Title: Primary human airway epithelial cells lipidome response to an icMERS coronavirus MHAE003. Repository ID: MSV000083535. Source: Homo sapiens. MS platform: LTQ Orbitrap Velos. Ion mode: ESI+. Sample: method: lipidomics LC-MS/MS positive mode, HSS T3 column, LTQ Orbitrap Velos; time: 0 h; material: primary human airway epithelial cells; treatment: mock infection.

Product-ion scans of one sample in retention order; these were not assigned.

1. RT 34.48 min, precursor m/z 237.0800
116.9681   50.8
134.9786   7.8
195.0360   100.0
237.0831   13.8

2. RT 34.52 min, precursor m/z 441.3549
283.3359   5.5
297.2316   5.5
299.3502   3.9
311.3307   8.3
315.3535   21.0
329.3432   6.2
355.3923   6.4
357.4263   3.1
367.3968   5.0
381.3166   4.7
385.4040   100.0
386.2722   4.9
395.4362   20.8
422.8155   9.2

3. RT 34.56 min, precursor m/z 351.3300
137.1136   58.8
165.2022   78.9
183.2362   79.0
197.2410   73.9
221.2712   77.1
225.2670   94.3
253.3110   100.0
281.3274   95.6
316.1980   14.1
334.4026   33.7

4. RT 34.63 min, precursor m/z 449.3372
123.1019   68.0
125.0797   23.2
151.1141   100.0
179.1823   23.4
209.2686   28.6
221.2604   35.8
238.9540   44.7
289.1954   36.8
296.2025   25.2
321.3788   31.3
364.9265   24.8
376.4580   36.8
388.7394   31.1
392.4043   27.9
401.8495   21.1
408.4794   21.8
414.5100   36.5
419.7640   43.7
421.3346   94.2
432.5170   54.3
433.4267   33.2
440.8837   32.1

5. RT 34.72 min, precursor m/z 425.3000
99.1077   12.9
140.1303   13.1
141.1685   8.0
155.1617   7.9
219.2113   13.0
233.2630   7.7
267.2950   4.3
285.3527   3.1
313.2623   9.6
323.3824   4.7
341.3690   20.8
351.4121   7.2
365.4308   4.6
369.3318   100.0
397.4841   5.8
407.4832   38.8
408.4483   5.8

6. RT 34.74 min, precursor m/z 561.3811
192.2442   3.2
249.2881   3.9
251.2875   3.8
308.9846   3.2
387.4169   3.6
397.6632   5.1
435.7765   3.9
442.5337   3.4
447.6590   4.7
449.5152   4.0
460.3942   4.4
473.6535   4.4
487.4972   5.3
489.6835   3.2
498.7218   4.6
502.8582   7.8
503.6891   19.4
504.6865   6.6
505.6175   9.9
515.6097   6.1
516.5875   38.4
517.8101   4.9
519.6534   4.1
525.6459   13.9
542.6526   27.7
543.6498   100.0
544.5777   11.7
552.5018   5.1

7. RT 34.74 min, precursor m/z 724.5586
120.9658   4.2
133.0852   3.4
164.0081   5.1
184.0733   18.8
192.0018   3.3
199.1689   5.9
210.1477   3.3
282.3076   3.2
287.9757   3.2
317.3167   3.3
352.2441   3.4
399.3762   3.2
469.7520   4.2
494.3641   3.4
518.4050   17.2
541.3819   3.7
558.8953   3.1
604.5378   8.2
626.5205   4.9
628.9999   3.8
630.5292   100.0
681.4843   3.7
692.4894   4.3

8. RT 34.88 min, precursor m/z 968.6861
171.1378   10.8
227.2003   100.0
283.2631   11.2

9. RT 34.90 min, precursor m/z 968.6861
227.2597   100.0
950.6591   3.8
951.8680   14.0

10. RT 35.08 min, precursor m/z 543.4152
237.2491   4.9
417.4697   12.6
423.3687   12.0
426.7798   9.7
431.4829   35.0
458.1064   17.5
459.5064   9.6
463.7182   9.3
469.4556   11.9
471.8034   8.1
475.3841   7.7
479.6925   7.3
480.5503   13.2
483.3850   25.7
485.4552   14.0
487.4748   81.4
496.5642   8.8
499.4810   17.1
500.4768   46.5
501.6047   10.4
505.3664   4.9
507.3934   6.3
508.5965   18.9
524.6967   18.9
525.5964   100.0
526.4203   54.8
527.2394   13.8
535.4507   7.1

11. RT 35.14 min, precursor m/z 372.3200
111.0630   3.9
129.0681   21.2
130.0455   10.4
147.0373   23.0
148.0607   9.9
241.2084   15.9
242.1966   18.3
259.2302   65.7
260.2479   100.0
283.3174   3.3
330.3492   9.3
354.4223   49.3
356.2976   3.4

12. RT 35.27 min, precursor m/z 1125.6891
267.2820   33.9
386.8318   27.9
433.4209   23.8
547.7061   19.3
763.7307   32.6
785.9656   35.1
807.6965   26.8
814.7863   23.7
819.0114   22.0
819.7068   23.4
829.4015   37.4
885.7838   29.9
921.6759   38.7
931.6230   41.7
939.8580   48.2
959.8302   21.1
995.7106   30.4
1006.9438   33.4
1013.5292   33.9
1040.6300   80.4
1042.4290   24.6
1050.7344   22.5
1052.0529   29.3
1065.7456   38.4
1071.9845   31.9
1083.2943   100.0
1107.7531   51.1
1109.2417   89.6

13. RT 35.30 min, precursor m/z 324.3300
95.1071   95.7
114.1251   61.5
123.1404   100.0
135.0633   82.2
244.1031   29.3
290.2044   33.8
295.2593   30.4

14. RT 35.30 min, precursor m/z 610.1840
149.0448   14.6
167.0553   5.7
221.0841   23.5
239.0947   15.4
281.0511   11.2
285.0095   28.6
299.0616   24.0
344.9760   4.8
355.0698   100.0
400.9849   8.4
415.0364   10.1
418.9950   8.2

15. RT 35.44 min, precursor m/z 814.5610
184.1117   18.7
208.1784   3.4
565.5734   6.8
628.8578   3.3
629.7578   100.0
660.8214   3.6
673.2159   3.2
673.8521   11.8
674.7024   3.1
695.1558   6.0
695.8400   5.3
716.9274   3.6
726.8241   3.1
727.6934   8.1
729.8131   4.8
740.7091   3.2
754.7310   3.8
755.7411   7.7
756.7891   9.2
762.7991   4.6
769.5536   3.6
771.6863   5.9
778.7207   9.6
780.8634   16.9
796.8035   59.2
797.8073   26.3

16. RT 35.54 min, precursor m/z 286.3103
125.1679   3.5
159.0643   3.3
166.2178   6.1
177.2074   22.0
184.9526   5.9
188.1284   10.7
202.0464   6.9
213.1992   9.1
223.2223   13.8
224.2363   8.1
225.2137   16.8
227.1108   6.3
242.2487   3.3
243.2108   4.3
250.3099   5.6
251.1840   3.3
258.2623   13.5
269.2345   100.0
270.0845   5.5

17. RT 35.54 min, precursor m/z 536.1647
149.0448   45.6
167.0553   17.7
221.0840   10.7
223.0636   8.3
225.0428   3.4
239.0945   6.6
281.0510   52.8
299.0616   100.0
341.0180   7.5
344.9760   19.7
359.0284   14.0
415.0364   40.8

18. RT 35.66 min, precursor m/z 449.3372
123.0712   96.1
137.1773   22.2
139.0660   19.7
147.1702   23.8
151.1562   100.0
163.0817   27.2
193.2378   46.0
197.1722   24.4
347.4241   28.4
351.3043   34.2
357.1742   22.7
385.7234   23.5
387.4727   20.4
390.4691   20.4
392.8405   28.3
405.4569   35.5
417.7063   90.0
430.6762   77.8
433.2966   44.9

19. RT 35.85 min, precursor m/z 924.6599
171.1379   15.0
227.2004   100.0
283.2632   16.6

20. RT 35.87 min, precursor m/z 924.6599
227.2671   100.0
283.3229   25.6
906.9292   3.9
907.8792   16.5

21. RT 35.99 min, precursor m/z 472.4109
103.1354   14.6
129.0940   8.8
165.0951   11.0
230.2611   26.2
231.1714   9.5
248.2899   91.7
317.2025   11.4
328.4046   18.9
333.0492   9.3
345.3765   20.5
346.4022   29.0
383.8815   12.7
384.7062   8.8
387.3962   22.5
388.2868   20.5
392.8261   13.5
400.4686   9.4
409.3892   50.9
410.7899   16.3
411.9720   15.8
412.6747   20.3
414.6614   29.3
415.4398   20.8
416.4455   50.6
427.4008   100.0
443.8768   9.6
444.6502   13.8
464.0413   14.1

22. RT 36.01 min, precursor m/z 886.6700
199.1691   5.3
227.2006   100.0
228.2039   66.1
229.2068   14.8
255.2318   4.8

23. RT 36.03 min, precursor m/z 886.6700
227.2136   100.0
228.2126   61.5
229.1936   14.4
271.3315   6.8
626.6832   7.1
701.8466   13.3
795.6814   11.4
799.7938   21.7
827.8701   6.8
868.8604   9.9
869.9069   14.9

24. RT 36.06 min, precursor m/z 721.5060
184.1302   85.5
467.5214   17.0
468.6992   11.3
475.6648   9.5
549.6083   9.2
580.6348   12.3
594.1125   10.7
597.6830   21.7
605.8496   7.9
606.8513   14.2
607.6233   7.9
609.7310   10.6
623.8057   34.8
636.4593   15.8
645.7092   7.5
647.7291   7.7
658.3120   12.5
660.7629   11.4
661.7123   25.3
662.7313   19.7
663.7700   63.0
665.2316   8.3
671.7402   10.0
677.5339   24.5
685.7798   7.9
703.5442   100.0
704.5753   24.6
710.7877   8.5

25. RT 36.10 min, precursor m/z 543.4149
225.0667   5.1
281.1300   11.4
375.1694   7.5
389.3404   4.0
431.2339   98.0
431.3368   16.2
469.2839   5.9
487.2966   100.0
500.4058   6.0
525.3466   4.1

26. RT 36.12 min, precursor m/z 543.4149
431.4527   25.0
483.3817   4.2
485.4178   3.8
487.4262   100.0
488.4412   3.4
500.5186   11.7
508.5536   3.2
524.9631   6.6
525.5818   16.0
526.3713   11.8

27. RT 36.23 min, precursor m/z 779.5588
116.1073   19.9
135.9530   5.6
184.0733   100.0
185.0764   12.3
192.2302   7.4
246.8295   6.3
283.0190   9.9
340.2919   9.7
465.9454   6.6
553.2004   7.0
596.4686   7.2
685.7189   5.9
693.1348   5.8

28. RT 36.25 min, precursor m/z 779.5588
283.1749   16.3
485.5937   12.3
495.4255   18.9
497.3573   11.9
576.8002   36.4
607.8499   13.1
617.5850   12.1
629.7889   14.2
638.9435   17.3
645.6466   15.4
655.5516   28.8
659.8042   13.9
663.6917   21.2
677.6779   15.6
681.8639   30.0
682.8466   14.3
694.3718   15.9
703.8843   20.0
705.7853   22.9
716.9734   12.4
719.5006   25.9
720.6348   19.6
721.7075   28.4
735.2721   17.7
736.8837   18.8
743.8573   19.8
761.8928   100.0
762.7745   33.3

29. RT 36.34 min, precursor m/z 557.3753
239.0828   3.2
295.1456   21.4
389.1873   8.9
445.2498   100.0
501.3123   97.8
557.3748   28.9

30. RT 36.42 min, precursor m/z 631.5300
364.2800   0.8
431.3365   1.0
432.3383   4.4
433.3419   4.5
463.3387   0.8
475.3945   0.7
476.4013   3.3
477.4048   3.4
488.4037   0.5
489.4020   0.9
517.3945   1.1
518.3997   8.3
519.4025   15.5
544.4651   1.2
545.4673   3.6
558.4772   0.6
559.4829   0.6
616.5068   1.0
631.5289   100.0

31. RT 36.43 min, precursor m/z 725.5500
94.9907   6.6
120.9669   10.7
124.1123   7.0
151.1939   6.1
200.8735   4.6
221.2518   5.1
224.9869   6.1
320.9106   5.5
338.4084   6.5
395.8219   5.1
432.1437   4.9
462.7925   6.1
470.7499   4.8
517.3990   11.1
542.4922   22.0
563.1210   4.7
605.5522   10.3
629.5212   100.0
630.5289   14.6
631.5288   42.4
651.4343   6.5
666.4818   15.4

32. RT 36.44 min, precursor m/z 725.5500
627.8579   3.5
629.7414   100.0
630.6385   10.1
631.7536   34.4
666.7716   3.6

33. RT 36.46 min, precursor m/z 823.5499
228.2819   12.3
287.0966   35.7
519.7020   9.8
525.7316   10.5
544.7878   10.6
559.6420   12.0
629.7932   18.6
638.7695   22.9
640.8087   11.6
656.8740   9.8
693.7949   15.1
707.7734   21.3
726.0463   16.2
736.7042   15.3
738.6323   55.8
746.6917   12.1
749.5421   16.8
760.6285   18.0
762.4862   11.7
763.6736   33.7
764.8829   57.7
778.2321   14.3
779.6044   35.3
780.4313   40.6
787.7035   13.5
805.7969   100.0
806.9518   27.8
810.4111   12.2

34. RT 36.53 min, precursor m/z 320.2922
120.9856   9.1
129.1158   6.5
134.9462   7.2
139.1807   11.3
165.1382   9.9
168.0984   8.7
168.8795   9.6
192.1887   8.8
205.2336   12.5
209.0801   8.1
235.1620   9.3
248.2447   10.9
252.2399   6.5
257.2981   25.0
260.1448   7.7
262.8759   21.4
289.0183   6.1
302.3769   100.0
303.3459   90.2

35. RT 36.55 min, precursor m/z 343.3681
101.1271   5.1
135.1210   6.8
189.2320   8.7
191.1920   4.1
199.2185   4.2
203.2499   7.8
205.0216   5.8
217.2730   15.3
229.2121   5.1
245.2096   5.5
255.3129   4.4
259.3148   100.0
260.2980   7.5
269.3058   9.8
271.3102   3.9
282.3475   6.5
283.2672   15.4
287.3468   27.2
288.1314   3.6
300.3647   4.2
302.0749   3.2
315.3405   6.9
324.8075   13.5
329.3711   3.2

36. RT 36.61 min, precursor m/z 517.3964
362.4045   7.3
363.3904   7.2
364.4026   27.1
390.4199   5.9
430.7498   5.0
431.4822   100.0
461.4477   25.2
487.5559   42.7
499.5395   17.0
500.4923   3.3

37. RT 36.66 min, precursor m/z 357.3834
113.1316   13.4
114.9799   18.4
135.8391   23.9
161.1590   20.7
175.2059   10.7
176.1409   17.2
189.2395   16.6
191.2338   32.8
240.2552   17.0
245.1793   59.1
261.2531   29.0
269.1526   30.5
270.2018   20.3
273.3031   48.3
281.3424   27.1
287.2559   34.3
296.3609   11.7
308.3351   13.4
313.2853   100.0
314.9939   36.7
322.3367   34.2
338.7765   80.4

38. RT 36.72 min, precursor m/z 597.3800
201.2052   3.8
251.1213   10.0
300.3488   13.1
341.2378   8.2
383.4115   5.9
475.4589   7.1
487.4577   22.2
489.4713   35.8
505.4584   38.3
578.6486   4.0
579.5421   100.0
580.6053   6.9

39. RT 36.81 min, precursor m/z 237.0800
116.9680   52.8
134.9785   7.8
195.0359   100.0
237.0830   13.9

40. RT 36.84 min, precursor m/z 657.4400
185.1952   10.0
360.0076   12.7
403.7834   9.6
419.2989   9.8
511.7325   11.9
529.6585   9.7
537.8022   69.7
541.2908   14.0
545.6405   11.7
552.4996   13.8
559.7593   17.2
571.7715   13.4
572.4595   27.7
580.8467   12.3
595.3847   23.5
597.5732   47.1
598.6540   33.5
599.7188   61.9
600.5906   21.5
608.8637   12.8
612.5104   29.9
625.8059   17.0
630.6822   17.6
638.9286   24.7
639.6968   100.0
640.7546   62.7
648.5308   24.8
651.7757   9.8

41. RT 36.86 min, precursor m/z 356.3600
100.0834   4.5
103.0855   10.8
104.1226   45.7
139.0306   4.1
151.0728   5.1
175.1936   4.2
185.1979   8.1
192.1762   3.8
231.2755   3.6
267.1515   34.6
268.2216   39.2
269.1735   16.7
286.2119   4.3
296.3434   12.9
297.2347   4.6
298.1979   7.7
301.2823   4.8
303.7238   3.9
309.8919   7.2
314.3619   12.2
326.7721   19.4
327.8392   11.7
339.3809   100.0
340.0599   12.4

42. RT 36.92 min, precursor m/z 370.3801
95.0857   6.0
109.1012   4.3
116.9681   32.6
118.9837   3.0
195.0360   100.0
268.9499   8.2
285.0095   5.6
310.9966   3.9
353.3616   9.8

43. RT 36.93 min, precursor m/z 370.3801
129.0793   5.5
147.1350   6.7
195.1072   6.5
241.2483   7.2
259.3236   20.7
295.1037   3.9
311.0245   3.2
329.1362   32.6
335.4129   16.2
353.4378   85.4
355.0849   100.0
355.7919   6.8

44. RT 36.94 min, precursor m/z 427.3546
129.0027   18.7
129.9377   3.4
149.1486   3.8
163.2070   4.2
183.2228   24.0
185.1382   13.8
211.2681   33.8
212.2672   11.1
233.2864   3.5
239.2795   5.8
259.2930   6.9
269.3059   90.7
287.3142   24.0
297.3139   8.1
299.3430   4.8
315.3239   32.2
327.3445   25.3
329.3803   5.6
342.4053   10.2
367.4261   17.0
369.3328   15.6
371.4525   26.1
382.4724   8.4
395.4271   8.0
397.3896   3.9
399.4656   5.5
409.4341   100.0
410.4834   24.5

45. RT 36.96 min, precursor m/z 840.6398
227.2519   100.0
227.8549   14.5
271.2828   4.0
359.3902   5.5
823.7828   5.3

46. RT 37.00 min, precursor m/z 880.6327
171.1380   19.7
227.2005   100.0
283.2633   20.0

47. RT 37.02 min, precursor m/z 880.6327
227.2352   100.0
227.8403   10.9
862.7589   4.8
863.7782   20.1

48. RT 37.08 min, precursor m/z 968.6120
482.5572   6.5
629.5814   3.5
630.6787   3.4
644.7501   3.4
788.8177   6.2
792.8634   7.0
806.7889   13.0
824.4916   4.1
828.8514   4.4
849.6414   4.1
875.7822   10.2
876.8167   16.2
881.8497   4.6
883.2462   6.4
883.8789   3.4
884.6316   3.5
911.0908   8.0
924.8774   3.1
950.8254   100.0
951.8575   9.6

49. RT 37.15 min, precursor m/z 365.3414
95.0856   51.2
97.1013   34.2
109.1012   75.7
111.1169   26.6
113.0598   100.0
123.0804   36.6
123.1169   80.5
127.0754   31.1
137.0961   36.9
137.1324   67.0
141.0910   27.2
151.1116   26.2
151.1481   55.6
155.1066   30.7
165.1272   16.5
165.1638   33.3
169.1223   22.0
179.1429   25.3
179.1792   20.0
183.1380   16.3
193.1585   17.7
193.1948   17.3
197.1536   20.1
294.2791   32.2
295.2828   17.2
319.3361   20.0
347.3304   26.5
365.3361   55.6

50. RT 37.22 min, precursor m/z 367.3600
99.0087   14.2
111.1489   72.8
121.1429   23.6
123.1610   100.0
125.1513   64.9
129.0316   16.4
137.1099   86.5
167.1931   31.4
207.2663   30.1
227.2879   20.0

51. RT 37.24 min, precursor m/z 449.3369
123.0636   6.2
347.4229   3.4
349.3938   4.1
391.4763   8.0
393.4838   6.7
403.3817   5.8
413.4425   10.3
414.1852   3.1
431.5058   100.0
432.4856   8.3
433.2976   3.6
440.4947   3.2
